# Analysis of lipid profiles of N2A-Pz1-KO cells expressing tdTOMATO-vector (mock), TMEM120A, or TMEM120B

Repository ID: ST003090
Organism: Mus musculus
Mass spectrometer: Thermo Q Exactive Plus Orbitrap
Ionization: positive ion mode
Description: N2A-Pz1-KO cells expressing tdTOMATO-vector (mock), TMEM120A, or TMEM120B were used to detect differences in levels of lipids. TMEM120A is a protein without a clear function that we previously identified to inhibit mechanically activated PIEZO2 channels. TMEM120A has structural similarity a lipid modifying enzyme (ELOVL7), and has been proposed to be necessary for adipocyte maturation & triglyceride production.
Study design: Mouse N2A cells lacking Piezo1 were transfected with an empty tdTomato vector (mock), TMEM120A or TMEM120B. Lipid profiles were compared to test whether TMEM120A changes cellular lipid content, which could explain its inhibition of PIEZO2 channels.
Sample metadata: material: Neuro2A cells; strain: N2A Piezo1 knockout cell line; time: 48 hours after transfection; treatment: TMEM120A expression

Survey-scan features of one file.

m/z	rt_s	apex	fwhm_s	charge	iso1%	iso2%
880.7736	994	1.3e5	11	-	-	-
481.4608	994	1.0e5	13	-	-	-
890.7485	994	9.4e4	13	-	-	-
910.8053	995	5.0e5	14	1	65	-
759.6823	995	2.9e5	11	1	45	12
838.8206	995	2.4e5	11	-	-	-
958.8780	995	1.5e5	14	1	79	-
737.7004	996	2.0e5	11	1	58	-
825.8079	996	1.6e5	9	1	33	-
606.6176	996	1.2e5	11	-	-	-
837.7722	996	6.7e5	11	-	-	-
938.8728	996	4.3e5	12	1	64	-
509.4922	996	3.8e5	12	1	38	-
925.8032	996	3.6e5	16	-	-	-
889.7453	996	1.6e5	14	-	-	-
954.8615	996	1.5e5	11	-	-	-
763.7160	997	1.2e5	10	1	57	-
824.8041	997	2.2e5	10	-	-	-
945.8658	997	1.2e5	12	-	-	-
879.7395	998	3.5e5	13	1	61	-
850.8188	998	2.2e5	9	1	62	20
535.5078	998	1.8e5	11	-	-	-
786.6993	998	1.7e5	17	-	-	-
830.7589	998	1.2e5	9	1	61	-
940.8801	998	9.9e4	11	-	-	-
631.6206	998	9.0e4	11	-	-	-
943.8281	998	8.9e4	12	1	71	-
965.8553	998	9.0e4	11	-	-	-
864.8361	999	1.9e5	13	1	66	-
841.7241	999	1.0e5	12	1	62	-
881.7770	999	8.8e4	12	-	-	-
785.6980	999	2.9e5	10	-	-	-
595.6015	1000	8.2e5	11	1	45	12
838.7746	1000	1.8e5	10	-	-	-
964.8521	1000	1.3e5	11	-	-	-
640.6593	1000	4.2e5	10	1	51	13
905.7553	1000	1.1e5	13	1	73	-
682.6695	1000	9.2e4	9	-	-	-
807.7619	1001	6.3e5	12	-	-	-
857.7770	1001	1.6e5	10	-	-	-
811.7142	1001	1.4e5	8	1	54	-
867.7396	1001	9.6e4	10	1	59	-
964.8884	1001	9.8e4	11	-	-	-
639.6468	1001	8.8e4	10	-	-	-
890.8513	1002	8.9e4	15	1	65	-
856.7737	1003	2.4e5	10	-	-	-
638.6434	1003	2.0e5	11	-	-	-
888.7998	1003	3.8e5	15	1	63	-
768.7427	1003	1.5e5	12	1	59	-
693.5569	1003	1.2e5	10	-	-	-
854.8031	1004	1.4e5	11	-	-	-
434.3107	1004	1.1e5	361	-	-	-
894.8468	1004	8.2e5	11	1	63	19
908.8626	1004	7.5e5	11	-	-	-
950.8157	1004	2.5e5	17	1	78	-
910.8690	1004	1.7e5	11	1	22	-
954.8311	1005	3.9e5	16	1	62	20
980.8472	1005	1.7e5	16	-	-	-
795.7621	1005	1.3e5	11	-	-	-
690.6082	1005	1.3e5	9	-	-	-
831.7308	1006	1.7e5	11	-	-	-
832.7743	1006	3.1e5	17	1	64	-
909.8659	1007	4.7e5	12	-	-	-
551.5027	1007	1.7e5	13	-	-	-
479.3917	1008	1.0e5	62	-	-	-
794.7583	1008	2.5e5	12	-	-	-
981.8505	1008	1.2e5	15	-	-	-
853.7944	1009	7.5e5	13	-	-	-
638.5860	1009	1.7e5	13	-	-	-
577.5183	1009	1.2e5	13	-	-	-
946.8780	1010	7.3e5	12	1	60	-
402.2269	1010	9.6e4	254	-	-	-
905.8347	1011	5.8e5	12	-	-	-
366.2635	1011	2.4e5	438	-	-	-
639.5894	1011	9.2e4	9	-	-	-
820.7735	1011	1.4e5	14	1	54	-
626.6437	1011	1.2e5	10	1	45	-
926.8155	1012	7.5e5	13	1	64	-
960.8938	1012	6.8e5	12	1	70	26
632.6333	1012	8.7e4	12	-	-	-
742.6485	1013	1.0e5	8	-	-	-
986.9095	1014	2.2e5	14	1	74	-
973.8968	1014	1.6e5	12	-	-	-
917.7768	1014	1.5e5	17	-	-	-
839.7877	1014	3.4e5	15	1	36	-
669.5570	1014	1.3e5	9	-	-	-
981.8866	1014	1.0e5	14	-	-	-
867.8555	1015	4.3e5	12	1	31	-
952.8311	1015	2.7e5	18	1	76	-
853.8394	1015	4.5e5	11	-	-	-
907.7708	1015	4.5e5	15	1	58	-
766.7352	1015	3.3e5	11	1	38	-
940.8883	1015	2.7e5	10	1	62	19
719.5723	1015	1.8e5	13	1	58	-
812.7957	1015	9.8e4	6	-	-	-
539.5301	1015	8.5e4	13	-	-	-
787.7136	1016	7.4e5	12	1	61	17
838.7845	1016	6.2e5	13	-	-	-
882.7890	1016	6.2e5	12	1	65	-
972.8935	1016	2.2e5	14	-	-	-
